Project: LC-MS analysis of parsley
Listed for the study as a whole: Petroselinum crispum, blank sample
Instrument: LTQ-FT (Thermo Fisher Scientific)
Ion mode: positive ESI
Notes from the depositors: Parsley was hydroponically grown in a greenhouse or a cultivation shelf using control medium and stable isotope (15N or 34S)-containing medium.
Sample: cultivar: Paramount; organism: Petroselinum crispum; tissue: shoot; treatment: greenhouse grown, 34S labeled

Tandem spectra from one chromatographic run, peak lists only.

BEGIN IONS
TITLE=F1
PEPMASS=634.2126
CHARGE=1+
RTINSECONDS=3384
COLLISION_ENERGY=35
256.118 2
270.700 5
291.201 2
313.332 3
333.254 3
390.091 3
431.400 2
432.176 1
453.115 13
454.754 6
463.191 9
472.190 42
491.025 6
511.172 1
523.193 4
533.037 1
545.147 17
553.049 8
554.090 100
554.826 2
568.769 1
572.145 2
595.083 4
600.421 2
605.254 1
610.956 1
617.205 3
618.357 8
END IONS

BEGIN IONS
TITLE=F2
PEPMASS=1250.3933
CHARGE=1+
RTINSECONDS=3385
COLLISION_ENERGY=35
893.571 72
908.675 55
924.991 38
1022.725 53
1063.262 100
1079.697 82
1087.497 90
1088.323 28
END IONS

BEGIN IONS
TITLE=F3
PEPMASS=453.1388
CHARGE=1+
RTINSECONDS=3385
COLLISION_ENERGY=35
145.017 2
146.953 100
148.049 55
164.934 4
166.011 4
169.212 1
188.102 3
230.810 2
232.069 5
252.969 3
255.069 5
256.080 5
271.064 4
272.042 8
273.800 4
288.770 2
290.219 4
291.193 30
292.214 48
309.221 8
310.166 9
315.084 2
334.017 1
351.132 5
352.098 12
418.211 8
435.506 2
436.143 17
END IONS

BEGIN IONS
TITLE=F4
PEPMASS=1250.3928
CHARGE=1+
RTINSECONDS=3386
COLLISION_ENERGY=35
744.629 18
982.516 100
1088.918 44
END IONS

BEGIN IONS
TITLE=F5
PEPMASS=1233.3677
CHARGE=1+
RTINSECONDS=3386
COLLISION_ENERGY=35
502.180 58
737.288 67
862.520 79
1069.374 100
END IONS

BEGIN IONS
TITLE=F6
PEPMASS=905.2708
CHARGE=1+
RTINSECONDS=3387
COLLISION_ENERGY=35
254.989 4
291.144 13
380.933 4
397.312 7
398.924 6
434.764 27
453.175 100
519.062 7
520.098 4
523.273 3
537.126 9
540.978 3
598.994 15
615.395 2
617.986 3
687.519 3
705.339 8
723.351 10
725.507 3
741.732 3
743.251 4
760.571 3
761.386 4
843.392 2
850.874 5
868.801 4
869.454 7
886.980 39
END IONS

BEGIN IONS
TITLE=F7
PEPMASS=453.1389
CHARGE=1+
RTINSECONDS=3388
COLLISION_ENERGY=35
144.974 2
146.970 100
147.942 73
163.029 1
165.026 6
166.016 3
187.025 3
188.014 3
205.036 1
211.249 1
231.104 3
232.004 5
255.297 3
256.047 7
271.149 5
272.087 5
273.342 2
274.323 3
290.157 3
291.040 35
292.167 59
308.958 7
310.152 18
315.107 1
351.117 5
352.136 17
417.987 9
435.990 24
END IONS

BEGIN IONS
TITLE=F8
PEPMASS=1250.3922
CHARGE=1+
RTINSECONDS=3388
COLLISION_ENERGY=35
720.253 100
803.629 40
927.440 59
1233.524 83
END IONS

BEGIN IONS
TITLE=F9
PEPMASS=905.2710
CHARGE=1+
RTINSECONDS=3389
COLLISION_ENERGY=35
271.116 6
273.039 5
291.151 11
309.368 5
353.091 4
399.096 5
400.196 7
417.298 5
435.173 25
437.278 9
452.678 23
453.303 100
455.371 4
479.328 5
503.150 4
509.087 4
541.125 4
581.192 16
598.694 4
599.346 25
633.451 6
723.251 11
741.387 13
743.458 6
803.296 8
861.312 8
868.621 8
887.420 30
END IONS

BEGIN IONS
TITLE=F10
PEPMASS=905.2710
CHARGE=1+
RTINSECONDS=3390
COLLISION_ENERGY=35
255.000 4
271.026 7
273.075 4
288.934 13
291.143 10
309.184 7
335.197 8
381.005 4
391.345 3
397.174 7
399.158 6
417.062 12
435.258 7
453.162 100
455.268 7
463.147 5
481.253 4
521.038 2
559.455 5
577.248 7
579.064 3
581.151 6
599.308 7
723.047 5
741.134 37
773.435 3
869.123 8
887.259 20
END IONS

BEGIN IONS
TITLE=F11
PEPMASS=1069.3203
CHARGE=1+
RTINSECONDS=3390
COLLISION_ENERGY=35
873.062 82
882.939 100
END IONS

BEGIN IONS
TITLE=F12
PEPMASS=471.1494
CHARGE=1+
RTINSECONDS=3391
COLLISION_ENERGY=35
148.116 3
159.020 4
161.058 4
247.035 3
284.866 4
297.282 5
313.319 4
344.917 3
348.891 5
377.289 4
390.309 5
394.209 4
413.776 9
415.491 14
428.136 6
438.454 4
441.291 4
444.002 3
447.123 3
452.536 3
453.329 40
454.264 100
END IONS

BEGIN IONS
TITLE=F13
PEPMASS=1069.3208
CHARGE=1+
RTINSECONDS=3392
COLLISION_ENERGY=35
637.226 80
644.081 59
687.250 100
1041.473 51
1050.677 88
END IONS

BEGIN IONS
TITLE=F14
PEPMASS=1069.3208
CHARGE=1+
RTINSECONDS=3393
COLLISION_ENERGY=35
489.265 58
1026.578 33
1035.529 64
1052.375 100
END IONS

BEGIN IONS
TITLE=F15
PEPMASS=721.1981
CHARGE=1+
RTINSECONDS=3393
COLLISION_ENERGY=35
271.072 100
313.174 1
433.177 5
473.208 3
475.243 3
501.259 1
519.145 44
635.153 8
677.229 1
703.242 2
END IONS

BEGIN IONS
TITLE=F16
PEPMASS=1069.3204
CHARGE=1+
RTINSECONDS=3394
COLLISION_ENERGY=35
1025.291 100
END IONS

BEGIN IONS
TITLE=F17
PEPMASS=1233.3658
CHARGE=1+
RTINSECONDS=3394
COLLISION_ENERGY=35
675.881 100
921.953 36
END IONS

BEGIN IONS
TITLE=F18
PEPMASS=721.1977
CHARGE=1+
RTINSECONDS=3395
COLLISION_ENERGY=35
271.060 100
313.134 1
433.159 5
473.267 3
475.157 4
501.139 2
519.205 45
635.110 9
677.065 1
703.099 2
END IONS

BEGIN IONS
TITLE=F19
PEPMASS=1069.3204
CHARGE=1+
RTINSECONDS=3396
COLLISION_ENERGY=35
535.490 25
732.244 20
774.675 20
954.660 100
END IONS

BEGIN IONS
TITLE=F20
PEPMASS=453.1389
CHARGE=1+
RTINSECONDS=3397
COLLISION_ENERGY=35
144.919 2
146.945 100
165.062 7
187.029 2
231.081 6
252.929 1
255.081 7
271.054 8
273.075 3
288.926 5
291.088 84
309.024 19
351.100 7
417.073 4
434.362 2
435.113 15
END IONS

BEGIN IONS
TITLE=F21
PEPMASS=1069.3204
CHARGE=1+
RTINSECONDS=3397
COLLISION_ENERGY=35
405.389 50
567.611 59
689.443 64
774.597 100
END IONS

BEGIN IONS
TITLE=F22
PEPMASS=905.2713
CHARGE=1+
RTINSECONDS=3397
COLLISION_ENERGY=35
291.270 40
308.883 11
399.338 5
433.339 6
435.909 8
444.408 8
453.168 100
454.147 92
542.240 9
558.531 7
581.403 10
599.973 4
658.324 6
698.361 5
741.278 5
742.265 53
804.217 11
870.303 14
887.587 17
888.206 50
END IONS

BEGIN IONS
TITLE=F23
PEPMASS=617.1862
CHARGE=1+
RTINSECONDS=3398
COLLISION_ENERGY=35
252.880 45
283.193 22
456.961 42
601.016 100
END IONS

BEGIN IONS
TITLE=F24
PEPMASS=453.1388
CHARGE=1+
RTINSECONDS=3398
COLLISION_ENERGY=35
144.865 2
146.975 100
164.888 7
187.059 4
231.096 7
253.063 1
255.022 6
270.999 7
273.071 3
288.979 5
291.097 83
309.074 20
351.118 8
399.074 2
417.090 4
434.955 19
END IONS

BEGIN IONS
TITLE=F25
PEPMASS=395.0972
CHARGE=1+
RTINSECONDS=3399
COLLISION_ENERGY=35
119.045 4
127.044 3
146.942 100
165.030 4
212.982 2
231.099 7
291.156 10
377.107 13
END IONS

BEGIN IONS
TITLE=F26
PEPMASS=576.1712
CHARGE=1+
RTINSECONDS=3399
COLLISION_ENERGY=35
164.966 1
179.114 3
265.009 2
273.026 3
359.241 5
380.811 4
393.427 3
394.942 100
407.474 2
413.192 3
438.227 22
439.731 4
473.738 1
502.077 2
511.466 3
516.399 2
524.978 7
526.543 3
531.249 2
539.291 3
544.653 2
556.116 2
557.498 9
558.494 9
END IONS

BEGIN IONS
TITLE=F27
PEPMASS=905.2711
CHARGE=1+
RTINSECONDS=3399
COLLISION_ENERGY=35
309.041 20
417.324 31
435.338 22
436.166 66
454.307 100
582.106 27
598.772 27
600.207 65
615.211 19
687.119 41
724.215 34
744.406 20
869.871 87
878.420 47
887.042 60
END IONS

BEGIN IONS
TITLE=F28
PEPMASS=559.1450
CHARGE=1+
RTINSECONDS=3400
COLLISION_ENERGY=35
233.074 6
251.187 6
253.177 35
270.922 14
292.966 13
348.414 9
351.894 13
365.387 12
393.794 10
396.290 10
397.143 11
414.469 23
433.156 7
449.381 5
477.441 17
523.041 100
523.760 3
530.388 11
531.402 13
540.682 25
541.532 52
542.259 10
END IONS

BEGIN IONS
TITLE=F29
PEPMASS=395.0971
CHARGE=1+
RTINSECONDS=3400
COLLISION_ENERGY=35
119.050 4
127.028 3
146.985 100
165.027 4
213.071 1
231.018 7
291.183 13
377.251 13
END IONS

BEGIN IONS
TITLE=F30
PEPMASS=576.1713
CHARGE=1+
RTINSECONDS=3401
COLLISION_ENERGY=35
146.869 1
165.028 4
255.026 1
291.123 2
353.256 1
359.136 4
395.012 100
407.293 1
438.206 5
557.066 5
558.425 5
END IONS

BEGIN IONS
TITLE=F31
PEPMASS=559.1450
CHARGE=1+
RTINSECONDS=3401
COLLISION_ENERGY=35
235.168 7
242.088 7
253.057 12
271.257 11
310.688 14
317.179 8
325.277 14
330.696 16
376.929 9
378.694 21
394.070 9
394.827 19
396.394 25
430.345 14
454.031 17
477.491 14
478.876 14
486.194 16
499.316 9
500.319 6
512.232 19
522.816 28
523.454 71
539.812 35
540.964 100
END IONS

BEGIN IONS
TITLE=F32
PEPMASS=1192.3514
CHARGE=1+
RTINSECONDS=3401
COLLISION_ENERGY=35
988.131 100
1147.116 44
END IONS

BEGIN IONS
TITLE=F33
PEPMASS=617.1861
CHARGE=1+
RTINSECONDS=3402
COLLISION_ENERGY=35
348.402 30
434.654 35
435.379 33
570.587 25
571.203 12
599.148 100
END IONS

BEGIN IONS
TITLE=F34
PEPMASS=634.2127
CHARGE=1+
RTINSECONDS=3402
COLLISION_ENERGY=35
453.018 67
480.115 100
538.983 63
557.570 58
595.269 62
606.217 47
END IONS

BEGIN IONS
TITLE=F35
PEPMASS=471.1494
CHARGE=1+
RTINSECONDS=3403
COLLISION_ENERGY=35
333.361 51
367.428 54
399.084 32
411.385 32
424.470 86
453.288 96
455.158 100
END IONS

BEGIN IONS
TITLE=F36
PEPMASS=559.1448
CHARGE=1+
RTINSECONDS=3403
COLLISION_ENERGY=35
265.283 8
271.173 13
293.125 4
311.113 5
350.940 3
383.060 3
388.449 9
390.330 5
415.046 5
455.385 5
470.346 6
477.393 7
479.177 5
486.686 5
499.229 4
514.463 6
522.769 9
523.459 43
524.240 6
540.484 22
541.217 100
END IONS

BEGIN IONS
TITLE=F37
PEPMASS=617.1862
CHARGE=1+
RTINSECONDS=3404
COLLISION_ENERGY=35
348.860 24
453.109 46
463.475 49
473.556 32
557.527 100
573.481 16
580.597 60
599.405 69
600.328 24
END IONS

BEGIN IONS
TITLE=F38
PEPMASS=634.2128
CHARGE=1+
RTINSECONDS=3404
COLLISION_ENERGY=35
239.258 36
301.109 64
437.132 100
580.556 83
602.338 74
616.364 99
END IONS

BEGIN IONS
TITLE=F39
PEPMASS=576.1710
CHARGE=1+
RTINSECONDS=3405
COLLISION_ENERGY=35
165.057 2
255.078 4
358.917 3
395.017 100
558.059 4
558.688 3
END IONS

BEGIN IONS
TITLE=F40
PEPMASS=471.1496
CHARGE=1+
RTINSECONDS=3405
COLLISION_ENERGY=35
138.036 25
157.172 51
182.898 46
271.056 32
297.231 34
312.303 32
410.157 44
425.375 32
453.389 100
457.539 69
END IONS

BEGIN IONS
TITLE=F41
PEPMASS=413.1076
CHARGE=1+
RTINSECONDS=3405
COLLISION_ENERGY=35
147.069 5
230.930 1
377.245 1
394.426 18
395.174 100
END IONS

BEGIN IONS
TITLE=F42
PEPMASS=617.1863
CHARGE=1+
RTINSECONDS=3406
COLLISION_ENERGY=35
452.311 97
538.862 82
585.281 96
599.562 100
END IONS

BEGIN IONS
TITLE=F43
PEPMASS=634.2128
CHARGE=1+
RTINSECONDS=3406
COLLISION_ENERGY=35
287.063 100
345.051 45
414.595 96
END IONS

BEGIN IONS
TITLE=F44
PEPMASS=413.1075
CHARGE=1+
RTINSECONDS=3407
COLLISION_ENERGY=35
146.983 3
164.972 1
377.060 1
395.014 100
END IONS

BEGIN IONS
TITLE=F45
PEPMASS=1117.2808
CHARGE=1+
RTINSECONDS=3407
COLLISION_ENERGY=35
587.180 100
806.323 55
END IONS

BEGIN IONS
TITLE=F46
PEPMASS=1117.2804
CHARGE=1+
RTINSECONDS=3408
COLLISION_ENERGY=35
617.294 100
END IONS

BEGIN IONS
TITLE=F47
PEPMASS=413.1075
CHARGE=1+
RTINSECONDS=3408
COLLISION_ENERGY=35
147.038 3
353.238 2
369.294 1
372.669 2
392.067 1
395.014 100
395.731 2
END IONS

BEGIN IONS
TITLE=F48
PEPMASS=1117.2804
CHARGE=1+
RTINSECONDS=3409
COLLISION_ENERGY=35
924.543 100
END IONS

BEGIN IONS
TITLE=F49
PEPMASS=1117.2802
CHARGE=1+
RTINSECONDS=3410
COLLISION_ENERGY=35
617.141 100
846.658 63
END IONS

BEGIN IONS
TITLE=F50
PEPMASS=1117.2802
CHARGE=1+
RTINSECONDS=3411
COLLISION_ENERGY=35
961.191 100
END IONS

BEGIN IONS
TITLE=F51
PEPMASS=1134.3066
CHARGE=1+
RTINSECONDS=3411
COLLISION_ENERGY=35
916.566 100
END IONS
